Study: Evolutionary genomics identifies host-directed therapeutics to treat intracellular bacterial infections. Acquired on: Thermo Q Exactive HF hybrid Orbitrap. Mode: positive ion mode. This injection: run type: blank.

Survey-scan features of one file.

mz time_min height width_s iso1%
462.4521 5.35 2.2e5 3 -
746.3475 5.35 1.7e5 2 -
376.2330 5.36 2.2e5 24 -
586.4537 5.37 8.4e4 3 -
797.4184 5.37 7.2e4 2 -
730.4766 5.37 1.3e5 14 -
499.4833 5.37 7.0e4 4 -
555.5463 5.38 1.5e5 5 39
476.4076 5.38 9.9e4 4 41
773.5878 5.38 7.2e4 5 -
454.4254 5.39 2.2e5 4 36
634.5387 5.39 2.1e5 5 32
471.4520 5.39 1.7e5 4 35
609.5291 5.39 1.2e5 8 -
619.5214 5.40 1.3e5 4 -
591.5148 5.40 3.7e5 4 -
621.5203 5.40 1.9e5 8 -
769.5932 5.40 1.4e5 4 -
542.5412 5.40 1.3e5 8 -
716.5575 5.40 1.1e5 5 -
740.3793 5.40 8.6e4 4 -
677.6086 5.40 7.4e4 3 -
766.5360 5.40 7.0e4 8 -
596.4696 5.41 4.0e5 4 -
606.5274 5.41 2.0e5 4 47
744.3314 5.41 1.8e5 4 43
563.4666 5.41 1.0e5 8 48
633.5375 5.41 4.2e5 4 -
586.4364 5.41 1.9e5 3 36
612.4440 5.41 1.3e5 4 -
619.5461 5.41 1.3e5 4 -
632.5410 5.41 8.7e4 4 -
629.5505 5.41 7.2e4 5 60
397.1833 5.41 2.7e5 22 -
585.4493 5.41 2.3e5 10 -
687.5588 5.41 1.8e5 3 37
676.6048 5.41 1.3e5 4 -
396.4200 5.41 7.7e4 4 -
353.1570 5.42 4.5e5 22 -
608.5252 5.42 2.7e5 10 -
739.3763 5.42 2.5e5 4 -
673.5442 5.42 1.9e5 4 49
285.1307 5.42 1.3e5 21 -
933.5437 5.42 9.0e4 4 48
492.4780 5.42 7.9e4 8 -
768.5902 5.43 2.4e5 5 -
780.4025 5.43 8.0e4 4 -
796.2629 5.44 2.1e5 4 30
906.6064 5.44 2.0e5 4 61
727.5057 5.45 8.5e4 11 -
840.5078 5.46 2.0e5 4 50
794.6059 5.46 1.3e5 6 64
710.5600 5.46 2.3e5 4 -
781.6439 5.46 1.2e5 4 -
823.5173 5.46 7.1e4 5 -
732.5487 5.46 1.3e5 11 -
740.5559 5.46 1.1e5 4 -
719.5778 5.47 4.6e5 5 -
570.5460 5.47 1.7e5 6 -
767.6286 5.48 8.2e4 9 59
720.5818 5.49 1.1e5 5 -
301.7888 5.49 8.6e4 1 -
468.4412 5.50 2.3e5 4 -
555.5463 5.50 1.6e5 4 42
569.5618 5.50 1.3e5 4 -
724.5277 5.51 3.6e5 4 49
744.4928 5.51 1.2e5 14 -
746.5094 5.51 1.1e5 5 45
1094.3673 5.51 7.2e4 4 -
573.5916 5.52 2.2e5 4 38
1099.3238 5.52 7.7e4 3 -
744.5901 5.52 2.9e5 7 -
469.4446 5.52 7.4e4 4 -
745.5936 5.54 1.4e5 5 -
440.4463 5.56 1.6e5 4 34
756.5524 5.56 1.4e5 4 50
309.1308 5.56 8.6e4 21 -
780.6349 5.56 8.2e4 6 -
419.2833 5.56 7.6e4 8 -
1222.8481 5.57 3.4e5 3 75
1278.9122 5.57 2.2e5 4 88
810.6006 5.57 1.0e5 8 58
443.3591 5.57 9.6e4 33 -
315.2311 5.57 8.7e4 8 -
1250.8802 5.57 7.8e4 4 81
1235.8446 5.57 3.4e5 4 96
1264.8960 5.57 1.7e5 3 81
1209.8370 5.57 8.9e4 3 -
420.2593 5.57 8.8e4 22 -
598.5770 5.57 7.1e4 22 -
239.2248 5.58 1.8e5 22 -
329.2467 5.59 1.5e5 22 -
606.5677 5.59 8.6e4 5 -
1208.8338 5.59 8.1e4 4 -
746.3472 5.59 1.0e5 4 -
562.4022 5.59 9.9e4 9 43
523.5231 5.59 8.6e4 11 -
301.7892 5.60 1.4e5 4 -
498.3999 5.60 7.4e4 6 -
1192.8020 5.61 9.4e4 3 90
